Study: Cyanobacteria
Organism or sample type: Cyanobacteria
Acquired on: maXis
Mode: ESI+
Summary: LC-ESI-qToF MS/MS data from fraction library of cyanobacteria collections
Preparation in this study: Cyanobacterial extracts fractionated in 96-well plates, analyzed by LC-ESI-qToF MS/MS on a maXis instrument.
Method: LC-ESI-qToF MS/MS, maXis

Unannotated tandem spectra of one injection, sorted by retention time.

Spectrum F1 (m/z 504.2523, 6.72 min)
above 30% of base peak	504.2507
below 5%	502.2644, 469.2356, 444.2249, 360.3420, 290.2133, 279.1926, 169.0282, 148.0756

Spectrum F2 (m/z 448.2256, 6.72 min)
above 30% of base peak	448.2226
below 5%	446.2879, 446.2522, 428.2689, 427.2346, 419.1891, 396.2716, 359.2380, 325.1677, 321.8706, 275.0609, 264.2046, 170.0452, 96.0893

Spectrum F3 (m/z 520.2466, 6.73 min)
above 30% of base peak	520.2431
below 5%	517.7307, 517.2870, 460.2209, 446.7928, 425.2557, 408.8583, 388.1951, 380.2560, 341.2429, 334.9193, 330.9354, 151.0708, 137.0570

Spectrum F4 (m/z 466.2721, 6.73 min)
above 30% of base peak	466.2708
5-30%	463.2979
below 5%	464.3072, 464.2002, 461.0486, 460.5103, 457.0998, 456.3894, 430.2967, 402.2369, 391.9136, 232.9411, 205.1166, 119.0849

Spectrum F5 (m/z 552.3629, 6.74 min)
above 30% of base peak	552.3604, 550.2153, 549.2191
5-30%	466.2606, 465.2479, 461.9764, 393.8229, 369.0458, 360.1871, 359.1843, 269.1057, 245.1256, 231.1099, 205.1234

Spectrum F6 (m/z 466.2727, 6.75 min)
above 30% of base peak	466.2694
below 5%	464.3038, 464.2600, 464.1968, 463.7867, 463.3021, 450.2904, 429.9324, 416.3242, 399.8366, 394.1737, 353.8759, 340.8194, 220.1030

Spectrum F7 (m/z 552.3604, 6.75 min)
above 30% of base peak	552.3580, 549.2148
5-30%	550.2230, 542.8300, 465.2440, 460.1879, 419.1840, 405.2233, 320.2117, 296.0333, 205.1236, 199.0987, 188.0748, 112.0504

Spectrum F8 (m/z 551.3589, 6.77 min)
above 30% of base peak	551.3559
5-30%	549.2133, 548.2216
below 5%	502.8130, 378.0775, 350.9060, 305.1605, 287.1445, 226.9471, 224.0986, 199.0964, 186.0851, 186.0481, 155.0705

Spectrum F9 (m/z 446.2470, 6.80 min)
above 30% of base peak	446.2465
below 5%	396.2514

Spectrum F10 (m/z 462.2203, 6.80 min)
above 30% of base peak	462.2178
5-30%	420.2700, 420.2169, 406.8569, 405.2246, 400.1324, 377.1880, 319.8673, 285.8702, 255.1256, 247.0585, 204.2141, 123.1194, 105.0674

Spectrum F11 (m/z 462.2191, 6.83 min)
above 30% of base peak	462.2148
5-30%	460.2323, 433.2823, 432.7728, 404.7072, 386.2873, 324.8373, 292.2379, 263.8293, 253.0567, 243.1165, 215.0830, 144.0502, 127.0366

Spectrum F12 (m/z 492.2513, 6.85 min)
above 30% of base peak	492.2475
5-30%	279.2093, 278.2089, 239.0240, 237.0294
below 5%	490.2533, 443.7330, 424.2731, 413.2885, 382.7123, 304.2204, 288.9221, 280.2096, 238.0297

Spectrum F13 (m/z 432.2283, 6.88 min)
above 30% of base peak	432.2276
5-30%	429.2193, 405.1677, 402.2256, 373.1671, 287.0722, 265.0785, 222.0920, 196.0544, 182.0348, 180.0210, 174.0496, 165.1035, 132.0792

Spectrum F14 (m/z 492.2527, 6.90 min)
above 30% of base peak	492.2499
5-30%	278.2083, 237.0288
below 5%	490.2434, 456.2723, 412.2882, 293.8904, 288.9234, 279.2108, 262.3120, 240.0256, 239.0261, 199.0386, 134.0929

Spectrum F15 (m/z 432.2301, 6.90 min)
above 30% of base peak	432.2264
5-30%	402.2121, 196.0556, 193.1862, 148.0380, 131.0474, 97.0652
below 5%	256.1275, 226.9561, 224.2029, 222.0446, 178.0371, 159.0806, 155.9855

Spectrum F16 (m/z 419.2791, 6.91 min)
above 30% of base peak	419.2769, 168.0583, 143.1421
5-30%	390.2238, 388.2000, 264.1235, 206.1638, 197.9848, 197.0329, 169.0628, 169.0396, 137.0615, 111.1192, 98.9785

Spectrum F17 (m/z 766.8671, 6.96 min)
above 30% of base peak	518.7378, 518.2368, 517.7387, 517.2372
5-30%	766.8646, 572.1867, 519.7366, 519.2371, 494.1993, 476.1893, 466.2331, 432.1997
below 5%	406.2180, 270.3132

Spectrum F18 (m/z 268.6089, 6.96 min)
above 30% of base peak	258.1010, 256.0467, 249.1093, 248.3057, 239.1276, 224.0937, 224.0490, 221.1123, 211.1065, 211.0284, 202.0135, 181.9739, 165.0096

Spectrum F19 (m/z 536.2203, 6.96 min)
above 30% of base peak	536.2180
5-30%	533.3915, 531.1370, 467.2527
below 5%	521.2416, 518.1945, 206.1676, 175.1523

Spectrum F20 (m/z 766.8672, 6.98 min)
above 30% of base peak	518.7344, 518.2352, 517.7371, 517.2355
5-30%	766.8633, 572.1891, 519.7358, 519.2346, 498.2592, 494.1967, 466.2346, 432.1975, 406.2158, 270.3145

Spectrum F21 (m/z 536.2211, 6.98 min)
above 30% of base peak	536.2156
5-30%	459.3105
below 5%	466.2423, 459.1100, 335.1630, 327.2127, 189.1548

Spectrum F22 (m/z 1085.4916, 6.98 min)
above 30% of base peak	522.2426, 520.2440
5-30%	588.2277, 584.2091, 583.2136, 582.2157, 523.2433, 521.2466
below 5%	590.2300, 589.2338, 585.2145, 524.2429, 434.1938, 432.1949

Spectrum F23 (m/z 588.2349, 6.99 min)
above 30% of base peak	522.2426, 521.2480, 520.2435
5-30%	585.2177, 523.2461, 364.1714
below 5%	584.2169, 520.3465, 508.2053, 410.1951, 365.1482, 362.1612, 201.9843, 161.0977

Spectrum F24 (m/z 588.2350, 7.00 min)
above 30% of base peak	522.2421, 520.2413
5-30%	523.2401, 521.2466
below 5%	586.2183, 521.3250, 506.1918, 464.2023, 424.2478, 396.2467, 370.2654, 331.0974, 282.8921, 247.0555

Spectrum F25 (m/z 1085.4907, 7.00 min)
above 30% of base peak	522.2403, 521.2454, 520.2425
5-30%	588.2279, 584.2119, 583.2104, 582.2130, 523.2448
below 5%	590.2275, 589.2333, 585.2129, 524.2450, 434.1884, 433.1985

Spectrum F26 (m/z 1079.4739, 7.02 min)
above 30% of base peak	584.2095, 583.2126, 582.2122, 520.2420
5-30%	588.2239, 586.2167, 585.2091, 580.2024, 522.2421, 521.2470, 494.1968, 434.1955, 433.1981, 432.1943

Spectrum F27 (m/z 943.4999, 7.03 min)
above 30% of base peak	520.2429, 448.2427, 446.2433
5-30%	522.2411, 521.2451, 449.2451, 447.2447
below 5%	523.2469, 521.4187, 521.0961, 520.0687, 450.2542, 449.3034, 447.0197

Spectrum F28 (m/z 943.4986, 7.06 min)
above 30% of base peak	520.2426, 446.2426
5-30%	522.2413, 521.2469, 449.2412, 448.2390, 447.2474
below 5%	802.5544, 690.4230, 524.2458, 520.4908, 520.0055, 449.4209, 445.9719

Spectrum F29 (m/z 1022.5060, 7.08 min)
above 30% of base peak	522.2415, 521.2460, 520.2430
5-30%	524.2455, 523.2435

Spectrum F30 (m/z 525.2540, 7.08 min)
above 30% of base peak	523.2440, 522.2417
below 5%	523.5825, 523.4922, 462.2162, 434.2358, 359.9407, 357.1294, 336.2018, 250.2180, 232.0028, 217.0633, 192.0975, 155.0966

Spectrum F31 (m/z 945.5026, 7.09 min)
above 30% of base peak	520.2441, 448.2405, 447.2454, 446.2411
5-30%	523.2415, 522.2388, 521.2469, 449.2423
below 5%	524.2475, 463.2382, 462.2381, 451.2369, 450.2380, 421.2361

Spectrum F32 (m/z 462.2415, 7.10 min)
above 30% of base peak	462.2402
below 5%	460.2573, 401.0403, 318.1074, 316.2237

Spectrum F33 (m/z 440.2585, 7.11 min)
above 30% of base peak	410.2256, 409.2313, 408.2289
5-30%	440.2566, 411.2294, 202.0630, 186.0520, 185.0340, 184.0543, 166.0854, 157.0414, 149.0591, 121.0827, 120.0810

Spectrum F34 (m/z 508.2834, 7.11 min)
above 30% of base peak	508.2803
below 5%	506.2542, 506.2467, 473.3174, 472.3047, 463.7149, 413.4630, 370.9217, 359.2622, 256.1310, 242.1246, 175.0727, 174.0051, 165.0193

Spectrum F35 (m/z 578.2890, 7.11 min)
above 30% of base peak	578.2865
5-30%	576.4310, 575.6906, 575.4066, 575.2895, 522.2519, 510.2769, 454.2858, 414.2242, 382.9308, 335.2070, 279.1926, 262.1672, 158.9577

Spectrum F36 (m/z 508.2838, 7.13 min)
above 30% of base peak	508.2811
below 5%	506.2486, 505.2537, 472.3014, 448.2591

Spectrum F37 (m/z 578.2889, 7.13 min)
above 30% of base peak	578.2859
5-30%	521.3510, 520.2881, 507.1970, 476.2079, 447.2558, 425.3814, 362.0594, 357.1529, 312.1900, 303.1443, 294.1945, 248.2140, 212.9984

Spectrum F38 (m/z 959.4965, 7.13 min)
above 30% of base peak	520.2438, 464.2359, 462.2387
5-30%	523.2476, 522.2444, 521.2479, 465.2425, 463.2397, 460.2606
below 5%	466.2452, 466.0023, 464.3195, 461.2520, 397.2642

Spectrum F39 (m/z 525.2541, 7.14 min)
above 30% of base peak	523.2448, 522.2430
5-30%	525.2512
below 5%	523.7291, 522.7699, 521.2380, 520.2286, 470.2568, 435.2195, 411.8136, 344.1353, 342.2364, 308.2003, 205.1337

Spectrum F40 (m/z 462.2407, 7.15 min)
above 30% of base peak	462.2378
5-30%	460.2587
below 5%	422.9174, 414.1915, 406.2101, 378.2156, 377.6945, 261.1303, 260.0650, 226.9051, 200.0401, 154.0353, 133.1106, 107.9634

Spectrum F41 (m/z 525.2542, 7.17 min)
above 30% of base peak	523.2456, 522.2426
below 5%	523.5158, 522.3902, 522.3285, 521.2463, 520.2331, 495.1883, 469.2512, 459.2764, 435.2342, 378.2401, 176.9314, 168.9955

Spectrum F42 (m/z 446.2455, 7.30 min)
above 30% of base peak	446.2424
below 5%	444.3285, 444.2213, 443.3371, 438.1638, 392.9896, 337.6782, 272.0684, 265.8471, 249.0579, 215.1676, 214.9166, 135.0464, 127.9558

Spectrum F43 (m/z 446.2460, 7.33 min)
above 30% of base peak	446.2427
5-30%	444.2244
below 5%	443.3322, 437.3140, 425.2204, 418.2353, 410.6665, 349.1769, 337.2392, 279.1156, 277.0247, 246.9514, 226.9559, 177.0584

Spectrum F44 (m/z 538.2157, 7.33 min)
above 30% of base peak	538.2135, 536.2188
5-30%	536.2754, 535.1508, 514.0816, 507.5052, 504.8141, 469.1085, 444.2000, 433.9326, 380.8377, 360.2054, 165.0095, 153.0610

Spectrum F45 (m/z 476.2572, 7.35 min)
above 30% of base peak	476.2543
5-30%	473.3377
below 5%	474.3517, 474.2449, 448.2486, 440.2756, 396.2708, 381.2610, 360.8901, 342.8839, 320.1049, 207.1707, 203.0632, 111.0792

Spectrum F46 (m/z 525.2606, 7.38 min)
above 30% of base peak	523.2471, 522.2437
5-30%	525.2559
below 5%	522.4659, 522.3463, 521.2497

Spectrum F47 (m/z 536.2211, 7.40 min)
above 30% of base peak	536.2174, 534.2599
below 5%	533.7346, 502.1917, 491.9566, 479.2291, 441.9512, 414.0461, 353.7943, 242.1309, 205.1223, 171.0719, 165.0960, 119.9989

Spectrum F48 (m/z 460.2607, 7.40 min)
above 30% of base peak	460.2589
below 5%	442.3069, 430.2513, 379.2748, 369.0306, 355.2634, 351.1936, 348.8142, 321.8850, 274.1408, 244.9636, 209.0806, 207.1769

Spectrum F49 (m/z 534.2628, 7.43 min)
above 30% of base peak	534.2575
5-30%	531.3916, 460.2323, 187.0420
below 5%	532.2625, 531.4237, 521.5004, 500.8558, 426.7942, 403.3191, 394.8581, 349.2564, 206.0524, 166.0050

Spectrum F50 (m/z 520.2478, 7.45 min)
above 30% of base peak	520.2462

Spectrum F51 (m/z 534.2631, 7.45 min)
above 30% of base peak	534.2593
below 5%	532.3738, 531.3864, 460.2195, 439.3316, 432.2254, 426.2109, 418.2054, 398.2751, 369.2103, 262.9284, 226.9563, 166.0898, 157.0265

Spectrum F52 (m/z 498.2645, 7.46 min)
above 30% of base peak	467.2382, 466.2344
5-30%	498.2629, 469.2300, 468.2338, 378.2169, 260.0692, 200.0473, 185.0209, 183.0190, 182.0330, 164.0724, 155.0264, 147.0442

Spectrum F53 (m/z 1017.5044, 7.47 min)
above 30% of base peak	522.2437, 521.2484, 520.2435
5-30%	523.2451
below 5%	729.1990, 700.7655, 536.2542, 524.2485, 520.3608, 519.3851, 509.5484, 487.2708, 408.6974, 327.3535

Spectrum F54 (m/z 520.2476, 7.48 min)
above 30% of base peak	520.2452

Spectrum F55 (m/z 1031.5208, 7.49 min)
above 30% of base peak	536.2565, 535.2615, 534.2589, 522.2448, 521.2457, 520.2440
5-30%	538.2518, 537.2527, 523.2413
below 5%	764.8596, 721.2017, 524.2510, 523.0471, 426.2311

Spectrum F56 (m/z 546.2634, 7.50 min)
above 30% of base peak	546.2603
5-30%	544.2366, 543.3617, 498.8300, 497.1519, 458.2401, 437.7595, 431.2047, 372.1602, 366.1907, 245.1470, 241.1249, 226.9542, 170.0579

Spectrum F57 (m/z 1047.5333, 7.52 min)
above 30% of base peak	536.2552, 534.2577
5-30%	832.1708, 550.2872, 548.2509, 547.2637, 546.2593, 537.2564, 536.3557, 535.2633, 522.2385, 521.2358, 520.2471, 158.9675

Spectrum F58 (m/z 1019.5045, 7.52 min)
above 30% of base peak	522.2402, 520.2427
5-30%	524.2491, 523.2446, 521.2453
below 5%	953.8302, 551.2747, 534.2441, 523.4379, 522.1592, 506.2506, 386.1697, 279.1921, 226.9529

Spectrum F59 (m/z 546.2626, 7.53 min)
above 30% of base peak	546.2589
below 5%	537.8163, 466.0323, 462.2419, 417.3168, 341.7800, 335.2290, 335.1743, 324.2425, 289.1830, 273.1630, 198.0607, 181.0363, 145.0674

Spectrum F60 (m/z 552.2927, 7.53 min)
above 30% of base peak	552.2909, 550.2887, 550.2371
5-30%	549.2565, 531.3096, 509.9888, 490.2739, 478.2270, 467.8429, 453.2316, 418.8877, 404.7918, 352.8030, 213.1698

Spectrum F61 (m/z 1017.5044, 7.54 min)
above 30% of base peak	522.2407, 521.2491, 520.2448
5-30%	524.2484, 523.2449
below 5%	921.7010, 525.2574, 520.8240, 476.0668, 473.2829, 381.0910, 357.9658, 326.8676, 307.1389

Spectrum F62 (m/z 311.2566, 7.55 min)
above 30% of base peak	311.2556
5-30%	309.2563, 309.1297, 297.7109, 273.1893, 268.1924, 248.1450, 237.8667, 232.1672, 230.8898, 189.9661, 146.9577, 139.1104, 107.9677

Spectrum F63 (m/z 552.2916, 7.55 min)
above 30% of base peak	552.2901, 550.2888
5-30%	549.2567, 506.2516, 480.2269, 479.2273, 478.2322, 438.8257, 432.2352, 415.9112, 263.1285, 192.0594, 166.0026, 131.0863

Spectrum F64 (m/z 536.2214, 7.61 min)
above 30% of base peak	536.2172, 534.2593
below 5%	534.4146, 533.3829, 521.4547, 472.8017, 389.0813, 387.1600, 370.8676, 285.8864, 279.1091, 278.2021, 179.0689, 120.1514

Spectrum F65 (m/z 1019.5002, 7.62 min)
above 30% of base peak	522.2421, 521.2449, 520.2422
5-30%	828.2372, 794.2936, 705.7047, 523.2446, 506.8645, 487.0899, 420.0651, 360.8896
below 5%	861.8447, 311.9252, 215.1326

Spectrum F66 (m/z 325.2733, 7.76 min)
above 30% of base peak	325.2700
5-30%	323.2633, 323.2242, 302.0107, 287.3175, 286.9229, 261.2195, 255.0607, 214.9100, 181.0232, 175.9130, 153.1616, 128.9546, 124.1189

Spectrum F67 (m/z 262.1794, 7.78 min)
above 30% of base peak	262.1777
5-30%	220.9420
below 5%	260.2880, 259.9669, 230.0606, 218.9411, 190.9847, 189.0313, 125.0277, 111.0540

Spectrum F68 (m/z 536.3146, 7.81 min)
above 30% of base peak	536.3117
5-30%	534.2619
below 5%	525.2886, 504.3270, 495.3254, 489.2120, 457.2950, 453.3156, 422.8517, 351.3385, 345.1249, 291.3267, 284.3069, 281.1945

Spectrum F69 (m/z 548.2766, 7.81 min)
above 30% of base peak	548.2746
5-30%	546.2436, 512.3189, 483.1402, 437.1602, 407.6834, 235.1302, 160.0887
below 5%	507.0930, 469.2967, 380.8262, 295.8966, 255.9937, 164.0668

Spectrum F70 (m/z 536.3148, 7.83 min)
above 30% of base peak	536.3124, 534.2662
5-30%	533.2908, 495.3920, 413.2198, 367.0370, 271.0843, 235.1209, 219.0887, 207.0936, 164.0745, 151.0756, 135.0510, 131.0496

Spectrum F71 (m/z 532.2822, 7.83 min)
above 30% of base peak	532.2823
5-30%	526.7950, 500.3436, 484.9794, 474.2621, 472.2616, 431.1264, 377.8221, 324.8839, 304.7260, 276.0452, 245.0692, 241.1344, 220.0501

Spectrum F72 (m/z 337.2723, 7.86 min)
above 30% of base peak	337.2714
5-30%	335.2173, 319.3077, 317.2022, 290.8952, 258.2769, 238.2193, 236.1349, 235.0260, 207.0963, 199.1738, 190.0397, 179.1407, 177.1616

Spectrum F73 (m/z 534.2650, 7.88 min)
above 30% of base peak	534.2596, 532.2804
5-30%	532.3420, 531.3782, 472.2610, 377.2073, 302.1743, 273.1926, 226.9544, 191.1016, 185.0927, 170.9598, 129.0568, 99.0835

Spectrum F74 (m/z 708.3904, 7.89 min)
above 30% of base peak	708.3813
5-30%	496.2326, 385.1532, 264.0969, 158.9626
below 5%	706.7150, 609.3219, 591.2874, 563.1141, 497.2303, 395.2158, 394.2082, 355.2104, 301.1891

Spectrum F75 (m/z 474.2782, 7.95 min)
above 30% of base peak	474.2751

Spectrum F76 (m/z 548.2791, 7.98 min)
above 30% of base peak	548.2745
below 5%	546.3610, 545.3688, 511.8318, 496.4461, 488.2480, 460.2603, 391.2264, 383.1052, 376.3375, 260.8405, 194.9826, 165.0521, 162.1373

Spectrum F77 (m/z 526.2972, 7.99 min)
above 30% of base peak	496.2647, 495.2672, 494.2664
5-30%	497.2644, 260.0647, 200.0457, 185.0175, 183.0213, 165.0079, 164.0707, 157.0219, 155.0252, 147.0433, 146.0574

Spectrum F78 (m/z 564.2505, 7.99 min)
above 30% of base peak	564.2462
5-30%	562.2450, 539.4223, 496.8275, 430.9131, 419.8687, 362.9071, 328.2355, 288.9126, 275.1956, 253.0752, 221.9286, 158.9677, 128.0682

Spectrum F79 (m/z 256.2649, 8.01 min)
above 30% of base peak	256.2632
below 5%	237.2126, 215.2111, 212.1475, 207.1763, 206.0206, 190.1768, 159.9777, 149.1367, 112.1157, 102.0958

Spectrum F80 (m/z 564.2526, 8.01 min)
above 30% of base peak	564.2480
5-30%	561.4048, 561.2867, 500.1114, 473.2382, 471.7457, 453.0311, 430.9094, 362.9429, 226.9467, 216.9255, 158.9673, 121.0978
below 5%	133.9797

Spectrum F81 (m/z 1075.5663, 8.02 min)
above 30% of base peak	550.2715, 549.2780, 548.2743
5-30%	551.2746
below 5%	554.7704, 552.2815, 548.7023, 548.4030, 548.2113

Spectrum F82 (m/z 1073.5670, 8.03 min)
above 30% of base peak	550.2715, 548.2729
5-30%	551.2781, 549.2789
below 5%	818.4473, 605.7997, 552.2683, 550.3494, 547.0089, 518.4540, 503.2184, 490.5302, 434.9360, 226.8627

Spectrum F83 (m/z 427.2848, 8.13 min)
above 30% of base peak	427.2794
5-30%	288.9180, 226.9509, 220.9291, 158.9616
below 5%	405.0143, 393.2922, 385.2267, 381.7073, 294.9584, 288.9832, 277.0075, 275.1555, 263.1209

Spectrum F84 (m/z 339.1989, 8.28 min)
above 30% of base peak	339.1963
5-30%	279.1921
below 5%	337.3708, 337.2455, 337.1588, 334.4161, 320.9066, 282.1412, 280.1945, 226.9529, 204.9651, 197.0643, 188.0012, 141.0866

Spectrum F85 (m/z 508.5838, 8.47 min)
above 30% of base peak	508.5819
5-30%	506.2884, 506.2393, 505.3473, 504.8034, 470.3984, 424.8964, 376.3154, 340.8124, 313.1848, 288.9218, 251.1699, 235.1344, 211.1170

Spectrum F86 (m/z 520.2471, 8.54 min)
above 30% of base peak	520.2440
5-30%	518.3155, 517.3080, 488.5881, 468.8579, 268.2664, 226.9556, 158.9648, 125.1367
below 5%	483.8615, 479.3495, 434.2295, 398.2738, 216.0761

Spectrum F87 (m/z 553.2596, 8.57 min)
above 30% of base peak	553.2548
5-30%	551.3434, 551.2762, 550.6620, 550.2676, 535.3619, 393.3006, 375.2570, 325.2493, 299.2022, 288.9248, 279.1956, 269.9969, 220.9393

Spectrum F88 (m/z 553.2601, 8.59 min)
above 30% of base peak	553.2560
5-30%	550.2792
below 5%	551.3521, 551.2732, 518.3231, 474.8460, 432.9958, 423.6824, 408.9700, 327.0071, 313.2655, 288.9296, 239.0339, 200.9501

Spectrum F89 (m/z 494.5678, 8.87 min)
above 30% of base peak	494.5638
5-30%	492.3940, 491.3595, 481.2642, 467.7852, 466.2346, 424.9201, 362.9315, 288.9199, 226.9510, 207.1733, 158.9597, 133.0781
below 5%	281.2006

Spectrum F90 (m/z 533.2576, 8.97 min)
above 30% of base peak	533.2552
5-30%	531.3890, 516.2530, 515.2412
below 5%	517.2466, 515.4276, 506.2644, 483.2060, 477.2758, 461.2618, 301.2064, 253.2720, 239.1543, 171.0197

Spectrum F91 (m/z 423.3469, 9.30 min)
above 30% of base peak	423.3427
5-30%	421.3048, 375.1987, 351.1733, 288.9245, 229.9847, 184.8837, 144.0425, 139.0629
below 5%	408.1606, 399.2708, 392.2863, 226.9583, 201.1247
